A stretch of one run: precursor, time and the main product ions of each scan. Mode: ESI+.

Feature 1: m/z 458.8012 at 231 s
(89.062;17),(133.090;25),(149.064;22),(177.114;10),(233.084;100),(234.088;10),(249.152;28),(263.084;13),(456.261;23),(457.259;20)

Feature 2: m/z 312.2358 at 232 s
(92.052;18),(108.047;36),(149.064;8),(154.065;10),(155.073;8),(156.016;42),(156.081;100),(157.084;8),(218.029;8),(245.109;12)

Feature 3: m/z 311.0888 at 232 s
(92.052;22),(108.047;39),(154.065;11),(155.073;8),(156.016;41),(156.081;100),(173.063;8),(218.029;7),(245.110;12),(311.089;17)

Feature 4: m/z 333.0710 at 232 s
(105.037;26),(149.063;100),(150.067;11),(215.027;4),(333.070;8)

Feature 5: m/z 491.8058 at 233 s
(89.063;49),(133.090;100),(144.081;21),(177.117;47),(221.145;13),(240.118;16),(277.104;13),(303.151;20),(469.260;29),(489.278;39)

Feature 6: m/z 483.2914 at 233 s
(89.062;100),(102.070;18),(124.085;20),(133.089;87),(144.082;22),(166.097;14),(177.118;35),(385.059;19),(480.266;13),(481.285;25)

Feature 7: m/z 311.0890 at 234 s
(92.052;22),(108.048;38),(154.065;10),(155.073;8),(156.016;38),(156.081;100),(173.064;8),(218.028;7),(245.110;10),(311.089;16)

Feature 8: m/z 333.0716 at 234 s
(105.037;31),(149.064;100),(150.067;10)

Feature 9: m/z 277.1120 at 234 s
(91.058;7),(105.039;10),(119.077;27),(120.085;17),(144.084;7),(197.017;8),(211.078;14),(214.165;26),(232.175;76),(277.112;100)

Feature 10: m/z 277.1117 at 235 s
(93.074;9),(105.036;15),(105.073;8),(120.083;14),(130.068;7),(135.086;7),(159.003;7),(214.163;9),(232.177;18),(277.113;100)

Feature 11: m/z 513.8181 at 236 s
(89.062;88),(109.105;38),(133.088;100),(135.122;48),(144.080;25),(175.156;28),(177.117;54),(193.165;61),(211.174;90),(233.082;37)

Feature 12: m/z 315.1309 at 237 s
(105.036;38),(106.040;3),(107.052;45),(133.068;11),(147.084;5),(149.064;100),(150.067;11),(187.116;4)

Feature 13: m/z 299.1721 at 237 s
(93.075;11),(105.038;15),(107.053;100),(131.088;9),(133.068;14),(135.121;16),(145.072;8),(145.104;8),(163.117;11),(279.214;9)

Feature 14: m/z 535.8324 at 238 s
(89.062;79),(102.072;17),(133.089;100),(144.081;32),(166.094;20),(177.116;59),(337.114;13),(347.177;25),(533.307;37),(534.314;16)

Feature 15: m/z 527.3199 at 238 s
(80.058;12),(89.062;79),(102.070;21),(124.085;12),(133.089;100),(144.082;18),(166.095;10),(177.116;39),(211.138;18),(221.144;14)

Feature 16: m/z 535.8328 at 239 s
(80.059;24),(89.062;47),(124.085;21),(133.089;100),(144.081;20),(155.103;19),(177.115;40),(335.190;19),(337.114;59),(533.304;44)

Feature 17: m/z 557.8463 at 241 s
(89.063;55),(133.090;100),(144.081;32),(149.063;31),(177.116;45),(221.144;20),(259.091;33),(277.103;66),(337.112;19),(555.202;31)

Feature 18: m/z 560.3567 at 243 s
(89.063;35),(124.084;19),(133.089;52),(149.063;13),(155.105;7),(177.120;8),(233.085;10),(249.154;38),(337.113;100),(338.121;13)

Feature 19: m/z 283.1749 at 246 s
(95.091;7),(105.038;10),(107.052;100),(108.055;7),(133.070;9),(147.085;12),(179.008;13),(197.014;7),(215.029;18),(281.177;6)

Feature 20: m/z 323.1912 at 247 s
(105.038;5),(179.006;4),(197.019;7),(209.125;5),(249.154;5),(305.183;9),(306.213;7),(307.249;4),(321.175;11),(323.192;100)

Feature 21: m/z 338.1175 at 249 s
(95.054;24),(105.036;48),(123.086;25),(195.153;35),(197.023;32),(215.029;38),(323.241;24),(335.195;57),(336.193;69),(338.117;100)

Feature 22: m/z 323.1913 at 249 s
(105.037;14),(149.065;6),(197.014;9),(215.028;9),(249.151;10),(288.203;7),(305.181;10),(307.209;8),(321.177;13),(323.191;100)

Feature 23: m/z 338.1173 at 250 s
(105.036;23),(149.065;39),(167.111;24),(179.006;23),(194.123;24),(197.017;25),(215.028;50),(335.195;28),(336.197;42),(338.118;100)

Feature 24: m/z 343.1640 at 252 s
(93.071;5),(105.037;100),(106.040;6),(123.084;9),(127.117;4),(163.080;97),(164.082;10),(215.026;5),(247.092;4),(328.164;4)

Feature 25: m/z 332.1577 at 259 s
(105.037;24),(149.064;100),(150.067;9),(209.123;7)

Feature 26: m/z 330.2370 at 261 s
(105.036;23),(125.063;9),(127.115;5),(149.064;100),(150.068;5),(163.117;4),(181.127;4),(191.111;6),(209.123;21),(210.126;3)

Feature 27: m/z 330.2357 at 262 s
(105.037;27),(125.063;7),(127.116;3),(149.064;100),(150.067;6),(163.117;3),(191.113;4),(209.123;18)

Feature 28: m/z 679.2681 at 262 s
(335.191;11),(337.114;46),(338.116;12),(351.222;3),(365.145;100),(365.203;8),(366.149;22),(367.154;4),(677.390;11)

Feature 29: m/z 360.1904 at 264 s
(105.037;71),(106.040;6),(125.098;3),(135.085;3),(137.064;4),(163.080;100),(164.082;12),(273.108;6),(289.188;3),(291.115;5)

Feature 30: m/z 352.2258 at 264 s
(149.100;9),(215.033;9),(288.203;12),(289.081;11),(316.198;72),(317.202;18),(333.218;11),(334.210;44),(335.218;15),(352.225;100)

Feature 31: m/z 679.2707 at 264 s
(335.190;5),(337.113;50),(338.116;12),(351.227;4),(365.145;100),(365.203;4),(366.149;24),(367.218;4),(465.194;6),(677.394;4)

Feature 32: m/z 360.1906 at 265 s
(105.037;65),(105.072;4),(106.041;6),(135.084;4),(137.065;4),(163.080;100),(164.081;13),(215.031;3),(342.178;4),(343.184;4)

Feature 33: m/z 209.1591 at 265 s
(77.042;7),(93.071;3),(95.053;18),(105.037;100),(133.106;4),(149.064;46),(149.096;4),(150.068;4)

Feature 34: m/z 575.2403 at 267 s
(261.116;32),(262.120;5),(337.113;100),(338.116;23),(339.119;4),(365.143;5)

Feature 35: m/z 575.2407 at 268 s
(261.116;34),(262.118;6),(335.191;3),(337.113;100),(338.116;22),(365.145;9)

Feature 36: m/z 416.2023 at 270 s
(89.063;3),(99.047;6),(105.036;14),(145.055;7),(149.064;100),(150.066;8),(167.075;4),(181.050;3)

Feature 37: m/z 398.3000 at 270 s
(105.037;21),(112.079;57),(149.063;100),(212.170;46),(213.174;16),(215.029;10),(266.160;12),(268.197;15),(284.180;15),(398.301;69)

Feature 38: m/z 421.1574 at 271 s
(105.035;8),(125.100;5),(149.068;5),(152.997;5),(180.993;12),(215.029;8),(229.151;6),(258.107;7),(419.251;28),(421.158;100)

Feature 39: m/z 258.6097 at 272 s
(95.053;5),(105.037;100),(106.040;11),(160.995;8),(163.080;35),(164.083;7),(179.006;19),(197.017;32),(211.033;4),(215.028;41)

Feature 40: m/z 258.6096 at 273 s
(95.052;5),(105.036;100),(106.040;11),(160.996;11),(163.079;42),(164.082;6),(179.006;19),(197.017;38),(215.028;57),(216.033;5)

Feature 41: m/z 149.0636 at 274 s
(77.042;22),(95.052;34),(96.058;4),(105.038;100),(106.042;8),(149.063;20)

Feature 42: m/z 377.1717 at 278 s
(105.037;27),(179.007;28),(197.017;49),(197.089;23),(206.093;13),(209.073;13),(215.028;73),(258.108;100),(295.093;58),(313.104;29)

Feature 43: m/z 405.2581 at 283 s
(97.104;48),(107.089;20),(125.099;100),(153.095;15),(171.105;34),(189.117;67),(217.148;55),(227.133;51),(245.145;62),(387.247;40)

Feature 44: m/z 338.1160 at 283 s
(79.054;23),(81.073;25),(137.099;24),(155.071;23),(197.014;28),(215.026;36),(267.057;22),(292.199;21),(336.195;25),(338.114;100)

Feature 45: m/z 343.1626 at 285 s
(105.036;91),(106.041;5),(133.108;5),(149.061;5),(163.080;100),(164.084;12),(209.120;5),(215.027;4),(237.105;5),(291.208;4)

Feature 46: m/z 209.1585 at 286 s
(79.057;3),(95.053;8),(105.037;100),(149.063;38),(169.079;12),(193.080;7)

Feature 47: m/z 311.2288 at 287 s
(95.052;4),(95.088;4),(99.048;6),(105.037;42),(107.089;5),(143.073;9),(149.064;100),(195.192;5),(309.211;13),(309.261;22)

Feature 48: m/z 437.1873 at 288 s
(175.116;16),(227.134;5),(235.137;26),(246.147;8),(317.144;7),(377.165;18),(435.172;100),(435.245;12),(435.280;13),(437.183;9)

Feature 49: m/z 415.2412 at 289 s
(83.088;14),(97.104;57),(107.088;21),(125.099;100),(135.084;14),(149.063;17),(171.105;34),(189.116;41),(227.133;26),(415.243;33)

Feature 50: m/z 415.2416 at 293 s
(83.088;16),(97.104;56),(107.088;29),(125.099;100),(126.102;13),(153.096;12),(171.106;30),(189.116;46),(227.133;44),(415.244;42)

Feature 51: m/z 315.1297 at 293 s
(105.036;35),(149.063;100),(150.067;8),(153.074;4),(209.064;14),(253.090;4)

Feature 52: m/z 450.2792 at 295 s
(97.104;19),(125.099;43),(171.105;28),(189.116;36),(227.133;100),(228.136;9),(245.144;58),(397.232;12),(415.239;30),(447.278;10)

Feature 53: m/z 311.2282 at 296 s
(93.072;11),(105.036;45),(107.088;11),(109.104;10),(119.089;12),(121.104;13),(147.120;9),(149.063;100),(149.100;11),(296.264;12)

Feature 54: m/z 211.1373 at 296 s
(77.042;9),(81.036;3),(83.052;3),(91.059;4),(95.052;11),(105.036;100),(106.038;6),(149.063;56),(150.066;4)

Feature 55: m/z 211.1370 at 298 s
(77.042;8),(91.057;5),(95.051;12),(105.036;100),(106.039;6),(149.062;52)

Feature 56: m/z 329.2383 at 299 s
(93.073;6),(95.088;5),(105.036;34),(107.088;6),(121.104;6),(125.099;5),(149.063;100),(193.126;13),(211.136;10),(293.219;12)

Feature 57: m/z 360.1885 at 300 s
(95.090;6),(105.036;98),(106.040;7),(125.099;6),(135.046;6),(145.105;6),(149.062;8),(163.079;100),(164.082;17),(179.072;10)

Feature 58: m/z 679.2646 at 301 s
(247.089;5),(337.111;59),(338.117;12),(351.219;14),(353.238;10),(365.143;100),(365.203;5),(366.147;19),(367.123;8),(387.215;5)

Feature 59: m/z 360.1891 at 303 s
(95.051;5),(105.036;100),(106.039;12),(111.080;4),(149.025;7),(149.063;59),(150.067;7),(163.079;94),(164.084;8),(193.053;9)

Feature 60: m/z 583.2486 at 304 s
(143.088;16),(201.129;30),(261.151;9),(267.160;12),(403.182;22),(463.201;40),(523.225;59),(524.224;15),(581.375;14),(583.249;100)

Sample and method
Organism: Homo sapiens
Instrument: maXis
Preparation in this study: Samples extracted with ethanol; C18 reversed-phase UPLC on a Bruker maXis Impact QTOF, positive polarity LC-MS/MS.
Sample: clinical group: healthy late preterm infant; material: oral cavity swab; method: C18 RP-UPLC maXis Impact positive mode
